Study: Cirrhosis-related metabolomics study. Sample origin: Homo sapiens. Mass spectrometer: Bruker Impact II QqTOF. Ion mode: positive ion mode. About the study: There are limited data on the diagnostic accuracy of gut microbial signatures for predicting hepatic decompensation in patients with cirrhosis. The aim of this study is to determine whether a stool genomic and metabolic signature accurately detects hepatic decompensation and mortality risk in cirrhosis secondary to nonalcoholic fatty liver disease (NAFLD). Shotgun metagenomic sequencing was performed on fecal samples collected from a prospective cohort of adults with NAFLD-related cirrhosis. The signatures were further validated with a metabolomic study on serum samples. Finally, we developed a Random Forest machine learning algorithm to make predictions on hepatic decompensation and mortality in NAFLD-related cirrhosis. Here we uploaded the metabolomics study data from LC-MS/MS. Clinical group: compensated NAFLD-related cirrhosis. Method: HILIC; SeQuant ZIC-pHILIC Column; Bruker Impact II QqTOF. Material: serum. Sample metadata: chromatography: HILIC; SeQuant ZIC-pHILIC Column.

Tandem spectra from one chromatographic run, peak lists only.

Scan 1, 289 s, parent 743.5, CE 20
[89.1]=999
[101.1]=174
[103.1]=324
[131.1]=183
[133.1]=606
[147.1]=374
[177.1]=400
[191.1]=220
[301.1]=250

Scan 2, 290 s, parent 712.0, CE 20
[87.0]=195
[87.1]=164
[89.1]=999
[103.1]=344
[133.1]=445
[147.1]=298
[177.1]=187
[191.1]=231
[301.1]=169
[710.2]=285

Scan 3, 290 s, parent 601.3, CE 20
[153.1]=321
[299.1]=999
[300.1]=266
[301.2]=107
[303.1]=275
[339.3]=71
[341.3]=130
[599.3]=142
[601.3]=257

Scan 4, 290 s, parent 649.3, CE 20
[89.1]=326
[133.1]=225
[299.1]=349
[301.1]=335
[317.1]=308
[325.1]=477
[331.1]=315
[414.3]=337
[432.3]=295
[448.3]=193
[450.3]=593
[514.2]=238
[529.2]=171
[530.2]=196
[547.2]=229
[631.2]=303
[647.3]=191
[649.3]=999

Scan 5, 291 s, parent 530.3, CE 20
[303.2]=167
[339.3]=202
[414.3]=999
[415.3]=226
[432.3]=198
[462.3]=377
[480.3]=244
[498.3]=224
[516.3]=324

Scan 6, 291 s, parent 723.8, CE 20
[87.0]=204
[89.1]=999
[101.1]=229
[103.1]=603
[133.1]=869
[147.1]=378
[177.1]=206
[191.1]=299
[205.2]=185

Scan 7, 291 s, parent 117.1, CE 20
[70.1]=528
[72.1]=999

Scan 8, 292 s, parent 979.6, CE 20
[414.3]=250
[432.3]=865
[433.3]=291
[448.3]=695
[449.3]=219
[450.3]=999
[451.3]=377
[496.3]=190
[520.3]=482
[530.3]=201
[899.6]=218
[979.6]=376

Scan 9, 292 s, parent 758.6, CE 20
[73.0]=98
[87.0]=122
[87.1]=168
[89.1]=550
[101.1]=102
[103.1]=382
[133.1]=339
[147.1]=295
[177.1]=188
[184.1]=610
[191.1]=165
[758.6]=999

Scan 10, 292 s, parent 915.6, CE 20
[89.1]=544
[448.3]=999
[449.3]=353
[450.3]=913
[466.3]=654
[467.3]=366
[468.3]=519
[496.3]=672
[915.6]=380

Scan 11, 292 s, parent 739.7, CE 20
[87.0]=199
[89.1]=999
[101.1]=182
[103.1]=384
[133.1]=559
[147.1]=353
[177.1]=290
[191.1]=236
[235.2]=151

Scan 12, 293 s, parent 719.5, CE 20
[87.0]=298
[89.1]=999
[101.1]=339
[101.1]=208
[103.1]=472
[133.1]=810
[147.1]=260
[159.1]=197
[177.1]=301
[191.1]=338

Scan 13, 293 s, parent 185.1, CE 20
[79.1]=576
[83.1]=193
[85.0]=699
[91.1]=319
[93.1]=526
[105.0]=153
[107.1]=656
[121.1]=999
[139.1]=233
[149.1]=314

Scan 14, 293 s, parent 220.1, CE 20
[79.1]=283
[83.1]=47
[85.0]=596
[86.0]=30
[91.1]=48
[93.1]=381
[97.1]=50
[103.0]=67
[107.1]=434
[111.1]=63
[121.1]=999
[122.1]=66
[125.1]=78
[131.1]=34
[139.1]=358
[140.1]=47
[149.1]=679
[150.1]=81
[167.1]=360
[185.1]=720
[186.1]=94
[203.1]=230
[204.1]=33

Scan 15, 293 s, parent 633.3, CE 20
[299.1]=152
[300.1]=28
[301.1]=34
[427.2]=43
[429.2]=48
[631.3]=54
[633.3]=999

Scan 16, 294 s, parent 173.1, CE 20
[130.1]=999

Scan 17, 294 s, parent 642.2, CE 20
[89.1]=115
[103.1]=74
[133.1]=79
[191.1]=80
[642.2]=999

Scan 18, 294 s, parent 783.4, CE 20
[73.0]=162
[87.1]=200
[89.1]=999
[103.1]=480
[133.1]=578
[147.1]=296
[177.1]=321
[184.1]=456
[191.1]=167
[333.2]=922
[334.2]=161
[783.6]=321

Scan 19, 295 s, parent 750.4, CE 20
[73.1]=64
[89.1]=391
[103.1]=167
[117.1]=59
[133.1]=209
[147.1]=109
[159.1]=74
[177.1]=74
[191.1]=63
[235.2]=65
[299.1]=80
[301.1]=999
[302.1]=190
[448.3]=66
[748.4]=86
[750.4]=138

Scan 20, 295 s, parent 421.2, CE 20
[123.1]=289
[171.1]=428
[185.1]=999
[203.1]=907
[220.1]=759
[385.2]=545

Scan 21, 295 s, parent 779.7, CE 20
[89.1]=907
[101.1]=153
[103.1]=483
[129.1]=156
[133.1]=507
[147.1]=313
[177.1]=162
[184.1]=171
[191.1]=260
[333.2]=999
[334.2]=250

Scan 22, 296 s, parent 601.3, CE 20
[153.1]=140
[299.1]=999
[300.2]=253
[301.1]=62
[301.2]=54
[303.1]=228
[304.1]=45
[339.3]=65
[341.3]=55
[599.3]=81
[601.3]=209

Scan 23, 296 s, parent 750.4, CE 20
[89.1]=238
[101.1]=72
[103.1]=222
[115.1]=49
[131.1]=49
[133.1]=203
[147.1]=170
[177.1]=86
[191.1]=63
[205.1]=55
[299.1]=79
[301.1]=999
[302.1]=251
[303.1]=57
[750.4]=139

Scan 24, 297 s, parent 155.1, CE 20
[70.1]=192
[82.1]=277
[92.1]=276
[95.1]=185
[100.1]=317
[108.0]=381
[109.1]=999
[128.1]=478
[136.0]=551
[153.1]=702

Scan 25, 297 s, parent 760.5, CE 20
[87.1]=172
[89.1]=999
[101.1]=158
[101.1]=129
[103.1]=402
[133.1]=593
[145.1]=133
[147.1]=255
[159.1]=189
[177.1]=218
[184.1]=798
[191.1]=182
[758.6]=929
[760.6]=397

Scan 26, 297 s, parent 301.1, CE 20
[123.0]=298
[227.1]=312
[255.1]=999
[299.1]=490
[301.1]=507

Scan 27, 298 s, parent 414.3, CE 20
[119.1]=524
[414.3]=999

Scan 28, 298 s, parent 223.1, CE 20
[85.0]=799
[103.0]=979
[168.1]=770
[186.1]=999

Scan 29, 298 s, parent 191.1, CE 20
[67.1]=229
[69.0]=227
[71.1]=259
[86.1]=239
[93.1]=232
[95.1]=999
[109.1]=428
[120.1]=327
[137.1]=697
[155.1]=301

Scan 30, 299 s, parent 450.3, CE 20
[76.0]=73
[135.1]=40
[149.1]=36
[158.1]=53
[175.2]=30
[309.3]=58
[321.3]=60
[339.3]=123
[340.3]=36
[355.3]=52
[414.3]=999
[415.3]=270
[416.3]=57
[430.3]=32
[432.3]=255
[433.3]=86
[448.3]=195
[450.3]=92

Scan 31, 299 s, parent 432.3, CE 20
[76.0]=109
[119.1]=312
[135.1]=191
[321.3]=96
[339.3]=181
[414.3]=999
[415.2]=105
[415.3]=309
[432.3]=147

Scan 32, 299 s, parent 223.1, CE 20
[103.0]=809
[122.1]=999
[186.1]=962

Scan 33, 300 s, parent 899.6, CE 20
[89.1]=82
[103.1]=31
[133.1]=63
[299.1]=32
[414.3]=280
[415.3]=61
[432.3]=430
[433.3]=125
[448.3]=461
[449.3]=127
[450.3]=999
[451.3]=227
[452.3]=49
[496.4]=62
[601.3]=48
[897.6]=99
[899.6]=392

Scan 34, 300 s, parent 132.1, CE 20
[86.1]=999

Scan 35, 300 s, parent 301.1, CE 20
[113.1]=354
[227.1]=311
[255.1]=999
[299.1]=274
[301.1]=632

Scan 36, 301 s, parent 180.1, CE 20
[105.0]=999

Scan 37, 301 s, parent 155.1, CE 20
[82.1]=245
[92.1]=302
[95.1]=220
[108.0]=406
[109.1]=634
[128.1]=499
[136.0]=546
[153.1]=999

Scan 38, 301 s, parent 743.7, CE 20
[87.0]=195
[89.1]=999
[103.1]=535
[117.1]=203
[133.1]=582
[145.1]=198
[147.1]=274
[161.1]=186
[177.1]=157
[191.1]=309
[205.2]=162
[299.1]=272
[301.1]=241

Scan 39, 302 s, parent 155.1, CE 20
[82.1]=312
[95.1]=355
[100.1]=259
[108.0]=423
[109.1]=736
[128.1]=484
[136.0]=804
[153.1]=999

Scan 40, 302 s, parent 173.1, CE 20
[87.0]=716
[95.1]=999
[109.1]=714

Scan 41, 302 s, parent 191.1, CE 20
[67.1]=291
[69.0]=135
[71.1]=168
[91.1]=137
[93.1]=121
[95.1]=999
[104.1]=97
[109.1]=237
[119.1]=199
[137.1]=468

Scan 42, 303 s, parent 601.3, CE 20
[153.1]=173
[285.1]=32
[299.1]=999
[300.1]=226
[301.1]=60
[301.2]=74
[303.1]=206
[304.1]=35
[341.3]=38
[599.3]=109
[601.3]=235

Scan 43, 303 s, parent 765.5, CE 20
[73.1]=140
[85.1]=140
[87.0]=221
[87.1]=183
[89.1]=999
[101.1]=170
[101.1]=241
[103.1]=406
[115.1]=143
[117.1]=167
[129.1]=165
[131.1]=182
[133.1]=692
[147.1]=418
[177.1]=263
[191.1]=289
[301.1]=242
[315.1]=140
[319.1]=163
[450.3]=180

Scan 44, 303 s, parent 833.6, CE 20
[73.1]=280
[87.1]=199
[89.1]=999
[103.1]=745
[129.1]=210
[133.1]=815
[147.1]=281
[159.1]=317
[177.1]=230
[191.1]=221

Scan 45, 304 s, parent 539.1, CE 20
[539.1]=999

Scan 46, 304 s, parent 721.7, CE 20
[87.0]=202
[89.1]=999
[101.1]=265
[101.1]=163
[103.1]=371
[133.1]=585
[147.1]=362
[177.1]=311
[191.1]=312
[235.2]=161
[271.2]=233
[301.1]=158

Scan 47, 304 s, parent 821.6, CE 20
[87.1]=244
[89.1]=999
[101.1]=185
[103.1]=421
[117.1]=200
[131.1]=203
[133.1]=736
[147.1]=312
[159.1]=231
[177.1]=243
[191.1]=214
[520.3]=952
[521.4]=327
[522.4]=425
[524.4]=340
[821.6]=187

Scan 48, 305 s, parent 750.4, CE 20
[87.1]=32
[89.1]=181
[103.1]=66
[133.1]=72
[147.1]=49
[177.1]=41
[191.1]=46
[299.1]=106
[300.1]=32
[301.1]=999
[302.1]=174
[303.1]=31
[750.4]=138

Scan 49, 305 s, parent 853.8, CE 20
[73.0]=253
[89.1]=999
[103.1]=598
[131.1]=285
[133.1]=865
[147.1]=473
[177.1]=317
[191.1]=439
[414.3]=279
[432.3]=277
[450.3]=491

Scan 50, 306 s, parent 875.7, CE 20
[89.1]=427
[101.1]=102
[103.1]=136
[133.1]=135
[147.1]=184
[432.3]=142
[450.3]=999
[451.3]=294
[467.4]=262
[468.4]=97
[858.6]=241
[859.6]=146
[875.6]=148

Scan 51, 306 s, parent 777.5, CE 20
[87.0]=178
[87.1]=231
[89.1]=999
[101.1]=197
[101.1]=192
[103.1]=492
[115.1]=159
[117.1]=196
[129.1]=175
[133.1]=863
[145.1]=197
[147.1]=490
[159.1]=160
[177.1]=358
[191.1]=321
[333.2]=369
